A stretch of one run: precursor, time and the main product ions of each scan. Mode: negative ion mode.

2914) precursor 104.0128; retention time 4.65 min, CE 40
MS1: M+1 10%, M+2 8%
'61.988','7' '74.025','12' '80.029','6' '104.013','100'

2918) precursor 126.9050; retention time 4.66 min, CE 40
'59.014','6' '126.905','100'

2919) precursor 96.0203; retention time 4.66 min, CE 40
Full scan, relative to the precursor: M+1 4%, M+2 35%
'58.145','2' '61.253','3' '63.158','2' '77.925','2' '96.020','100'

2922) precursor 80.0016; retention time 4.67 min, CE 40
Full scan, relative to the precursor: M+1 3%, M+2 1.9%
'50.977','2' '53.988','2' '55.085','2' '57.083','2' '72.011','2' '74.999','3' '80.002','100'

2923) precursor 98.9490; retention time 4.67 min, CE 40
'59.014','27' '89.862','4' '98.949','100'

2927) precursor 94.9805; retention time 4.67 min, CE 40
'53.579','11' '76.970','100' '94.981','74'

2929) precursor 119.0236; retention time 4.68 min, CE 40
'61.989','26' '66.010','78' '72.963','9' '76.970','100' '92.013','17' '93.021','23' '94.981','25'

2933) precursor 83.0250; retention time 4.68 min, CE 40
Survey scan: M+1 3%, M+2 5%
'55.985','1' '68.002','7' '69.638','1' '83.025','100'

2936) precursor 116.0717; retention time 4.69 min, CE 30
'99.926','51' '116.072','100'

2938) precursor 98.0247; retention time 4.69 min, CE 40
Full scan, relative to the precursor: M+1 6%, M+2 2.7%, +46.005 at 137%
'61.179','12' '98.025','100'

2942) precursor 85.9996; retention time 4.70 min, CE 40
'51.649','19' '86.000','100'

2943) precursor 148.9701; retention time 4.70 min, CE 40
'58.014','11' '61.988','87' '63.993','100' '113.152','12' '134.024','24'

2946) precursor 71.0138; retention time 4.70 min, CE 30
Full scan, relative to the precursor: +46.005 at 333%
'71.014','100'

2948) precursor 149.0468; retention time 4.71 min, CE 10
'54.937','15' '61.988','79' '63.993','97' '78.012','14' '149.047','100'

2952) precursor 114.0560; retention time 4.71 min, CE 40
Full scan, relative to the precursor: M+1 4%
'51.762','18' '53.924','17' '91.148','19' '109.015','17' '114.056','100'

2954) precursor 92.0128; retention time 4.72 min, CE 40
'65.015','100' '66.010','49' '74.875','21'

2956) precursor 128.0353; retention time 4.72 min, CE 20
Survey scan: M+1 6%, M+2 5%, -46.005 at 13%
'75.301','2' '128.035','100'

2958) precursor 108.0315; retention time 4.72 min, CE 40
'53.192','25' '66.010','84' '76.376','23' '108.031','100'

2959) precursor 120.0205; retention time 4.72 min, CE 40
'61.988','41' '65.015','3' '66.010','17' '93.021','100'

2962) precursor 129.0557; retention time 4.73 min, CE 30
'58.315','100'

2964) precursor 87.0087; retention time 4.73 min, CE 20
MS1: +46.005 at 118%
'69.790','14' '87.009','100'

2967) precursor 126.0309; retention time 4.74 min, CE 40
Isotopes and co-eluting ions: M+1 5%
'53.776','18' '126.031','100'

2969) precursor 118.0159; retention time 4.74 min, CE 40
'66.010','9' '71.898','5' '90.010','32' '100.926','19' '118.016','100'

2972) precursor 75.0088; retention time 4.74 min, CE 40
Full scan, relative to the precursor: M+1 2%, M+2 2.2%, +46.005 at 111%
'64.778','7' '75.009','100'

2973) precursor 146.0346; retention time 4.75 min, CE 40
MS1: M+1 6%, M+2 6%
'61.988','100' '66.010','17' '118.016','4' '119.024','5' '146.037','12'

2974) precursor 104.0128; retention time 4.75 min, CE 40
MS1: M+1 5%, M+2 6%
'74.025','39' '90.929','6' '104.013','100'

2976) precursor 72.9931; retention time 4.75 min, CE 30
'57.151','15' '72.993','100'

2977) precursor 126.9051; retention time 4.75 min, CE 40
'59.014','5' '66.081','2' '126.905','100'

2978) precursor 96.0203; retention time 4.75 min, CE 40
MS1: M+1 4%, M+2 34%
'52.174','3' '60.680','2' '96.020','100'

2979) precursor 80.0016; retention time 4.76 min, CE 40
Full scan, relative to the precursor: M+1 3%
'51.868','2' '54.596','3' '55.049','3' '80.002','100'

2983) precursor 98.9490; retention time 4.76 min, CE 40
'59.014','25' '71.014','5' '98.949','100'

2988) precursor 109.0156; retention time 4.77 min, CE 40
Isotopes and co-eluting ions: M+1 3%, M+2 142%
'54.398','8' '66.010','16' '97.366','8' '109.016','100'

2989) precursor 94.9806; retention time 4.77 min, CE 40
'76.970','100' '81.007','11' '94.981','62'

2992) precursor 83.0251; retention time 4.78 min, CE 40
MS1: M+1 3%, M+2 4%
'68.002','6' '78.315','1' '83.025','100'

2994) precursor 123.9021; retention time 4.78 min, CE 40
'79.957','21' '123.902','100'

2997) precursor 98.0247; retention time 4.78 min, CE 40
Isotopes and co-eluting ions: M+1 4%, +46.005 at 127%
'62.253','15' '98.025','100'

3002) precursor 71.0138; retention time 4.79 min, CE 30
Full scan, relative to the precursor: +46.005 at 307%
'50.305','19' '71.014','100'

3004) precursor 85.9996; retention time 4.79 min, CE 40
'75.491','17' '86.000','100'

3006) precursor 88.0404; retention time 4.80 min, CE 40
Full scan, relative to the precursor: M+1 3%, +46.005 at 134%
'88.040','100'

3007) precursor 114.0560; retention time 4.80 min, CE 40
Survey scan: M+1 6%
'69.262','13' '83.051','15' '92.357','15' '114.056','100'

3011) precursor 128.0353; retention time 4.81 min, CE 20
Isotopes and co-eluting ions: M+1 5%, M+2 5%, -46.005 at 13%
'127.898','4' '127.931','2' '128.035','100' '128.072','2'

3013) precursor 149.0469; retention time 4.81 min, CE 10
'61.988','93' '63.993','100' '82.909','18' '92.040','19' '149.047','87'

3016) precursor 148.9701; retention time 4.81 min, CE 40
'61.988','98' '63.993','100' '99.104','14'

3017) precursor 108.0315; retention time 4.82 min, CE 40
'54.613','23' '66.010','100' '81.380','21' '108.031','98'

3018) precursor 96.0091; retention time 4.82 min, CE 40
'64.675','24' '70.483','18' '87.720','18' '96.009','100'

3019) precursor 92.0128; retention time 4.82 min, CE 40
'65.015','100' '66.010','55'

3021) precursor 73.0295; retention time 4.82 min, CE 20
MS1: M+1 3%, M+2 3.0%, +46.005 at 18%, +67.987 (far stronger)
'52.301','100'

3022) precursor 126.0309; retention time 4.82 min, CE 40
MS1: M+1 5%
'107.007','17' '126.031','100'

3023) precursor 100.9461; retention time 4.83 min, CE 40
'50.045','14' '72.032','12' '100.946','100'

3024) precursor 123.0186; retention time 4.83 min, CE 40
'78.670','25' '111.950','30' '118.605','28' '123.019','100'

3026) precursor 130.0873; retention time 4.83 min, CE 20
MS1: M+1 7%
'61.988','16' '130.087','100'

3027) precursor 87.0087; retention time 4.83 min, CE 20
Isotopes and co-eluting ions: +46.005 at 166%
'64.573','33' '87.009','100'

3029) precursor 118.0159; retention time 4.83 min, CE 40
'66.010','13' '69.092','5' '90.010','44' '100.926','19' '118.016','100'

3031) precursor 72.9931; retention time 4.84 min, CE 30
'72.993','22' '73.029','100'

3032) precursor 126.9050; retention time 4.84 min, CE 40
'52.743','2' '52.861','2' '55.755','2' '59.014','4' '76.452','2' '77.282','2' '108.814','1' '126.905','100'

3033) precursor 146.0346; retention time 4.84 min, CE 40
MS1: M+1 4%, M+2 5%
'61.988','100' '66.010','18' '92.013','3' '118.017','4' '119.024','3' '146.037','15'

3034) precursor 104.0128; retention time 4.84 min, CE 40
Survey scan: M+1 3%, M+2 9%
'74.025','8' '104.013','100'

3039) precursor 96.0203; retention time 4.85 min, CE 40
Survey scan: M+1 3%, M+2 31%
'53.902','2' '56.906','2' '88.985','3' '96.020','100'

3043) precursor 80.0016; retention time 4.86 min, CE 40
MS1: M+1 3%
'50.066','2' '53.019','2' '53.067','2' '54.055','2' '56.948','2' '58.066','3' '80.002','100'

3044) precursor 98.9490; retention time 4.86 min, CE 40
'59.014','31' '96.916','4' '98.949','100'

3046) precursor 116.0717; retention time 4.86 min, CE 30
'99.926','44' '116.072','100'

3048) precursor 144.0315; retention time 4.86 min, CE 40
'61.988','100' '99.926','4' '144.032','16'

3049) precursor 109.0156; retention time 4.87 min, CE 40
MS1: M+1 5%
'66.010','9' '66.114','7' '87.479','6' '109.016','100'

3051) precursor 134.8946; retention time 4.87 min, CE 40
'66.010','6' '92.026','3' '93.021','4' '99.926','5' '108.032','3' '134.895','100'

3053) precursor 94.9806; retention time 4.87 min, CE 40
'76.970','100' '94.981','68'

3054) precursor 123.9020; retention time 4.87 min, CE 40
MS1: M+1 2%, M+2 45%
'51.579','9' '57.420','8' '79.957','13' '85.533','9' '123.902','100'

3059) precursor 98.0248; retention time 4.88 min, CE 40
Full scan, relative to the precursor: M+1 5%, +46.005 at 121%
'73.102','13' '98.025','100'

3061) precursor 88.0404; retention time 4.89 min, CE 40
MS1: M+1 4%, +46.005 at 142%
'88.040','100'

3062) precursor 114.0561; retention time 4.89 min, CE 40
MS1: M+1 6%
'51.571','16' '54.406','14' '85.410','17' '114.056','100'

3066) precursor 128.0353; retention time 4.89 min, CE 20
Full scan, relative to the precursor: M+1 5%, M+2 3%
'51.379','2' '68.923','2' '79.676','2' '102.672','2' '128.035','100'

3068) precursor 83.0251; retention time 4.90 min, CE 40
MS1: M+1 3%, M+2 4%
'68.002','6' '83.025','100'

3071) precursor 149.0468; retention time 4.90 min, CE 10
'61.989','72' '63.993','85' '149.047','100'

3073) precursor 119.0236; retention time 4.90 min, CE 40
'61.989','30' '66.010','100' '76.970','92' '92.013','13' '93.021','23' '94.981','24'

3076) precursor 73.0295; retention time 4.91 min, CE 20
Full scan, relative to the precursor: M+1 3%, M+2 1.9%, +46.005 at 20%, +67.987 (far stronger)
'52.627','100' '54.382','85'

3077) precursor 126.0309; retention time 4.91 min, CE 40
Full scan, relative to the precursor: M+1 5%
'125.900','100' '126.031','77'

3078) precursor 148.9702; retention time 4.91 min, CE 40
'61.988','87' '63.993','100' '134.024','31'

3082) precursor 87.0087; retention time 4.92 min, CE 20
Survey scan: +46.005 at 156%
'53.598','30' '87.009','100'

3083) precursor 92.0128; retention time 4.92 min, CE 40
'56.532','27' '65.015','100' '66.010','78' '72.655','22' '79.512','23'

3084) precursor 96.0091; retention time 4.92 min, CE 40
'52.251','90' '77.662','89' '79.650','93' '80.543','96' '86.147','94' '93.635','100'

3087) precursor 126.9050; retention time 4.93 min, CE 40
'59.014','5' '98.063','2' '126.905','100'

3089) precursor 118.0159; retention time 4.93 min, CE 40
'74.025','5' '76.971','5' '90.010','33' '100.926','16' '118.016','100'

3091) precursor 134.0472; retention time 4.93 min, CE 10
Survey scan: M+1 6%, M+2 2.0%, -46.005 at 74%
'107.024','1' '134.047','100'

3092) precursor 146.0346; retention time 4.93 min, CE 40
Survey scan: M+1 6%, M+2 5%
'61.988','100' '66.010','21' '92.013','3' '118.016','5' '119.024','3' '146.036','11'

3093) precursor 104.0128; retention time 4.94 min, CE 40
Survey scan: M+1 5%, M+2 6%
'62.331','6' '66.933','6' '100.101','6' '104.013','100'

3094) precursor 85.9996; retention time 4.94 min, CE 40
'54.894','18' '68.014','17' '69.881','22' '76.892','22' '78.001','16' '80.008','20' '80.900','17' '82.042','16'
'86.000','100'

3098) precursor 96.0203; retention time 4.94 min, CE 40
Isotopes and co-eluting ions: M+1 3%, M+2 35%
'54.951','2' '56.853','2' '66.385','2' '81.375','3' '96.020','100'

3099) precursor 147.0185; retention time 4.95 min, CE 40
'61.988','100'

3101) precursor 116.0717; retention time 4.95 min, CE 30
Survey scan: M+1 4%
'99.926','37' '116.072','100'

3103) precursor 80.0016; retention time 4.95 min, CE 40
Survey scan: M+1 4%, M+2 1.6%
'68.731','3' '71.537','3' '73.631','3' '73.844','3' '80.002','100'

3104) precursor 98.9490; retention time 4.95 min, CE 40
'59.014','27' '61.834','4' '98.949','100'

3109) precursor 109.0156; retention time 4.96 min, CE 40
'66.010','12' '109.016','100'

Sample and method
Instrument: Thermo Orbitrap Exploris 120
Study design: Intestinal epithelial cell-specific TIGAR knockout mice were compared with floxed control mice to test whether accumulation of 6-phosphogluconate and lactate seen in TIGAR-knockout cells is conserved in vivo. Colon tissue from three mice per genotype was analysed by untargeted metabolomics.
Run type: pooled QC
Method: QC scan range m/z 70-160
Sample: material: Colon; chromatography: HILIC; Atlantis Premier BEH Z-HILIC Column (2.1 × 100 mm, 1.7 μm)
Study: Untargeted metabolomics of the colon tissues from TIGARf/f mice and TIGARf/fVil1-Cre mice
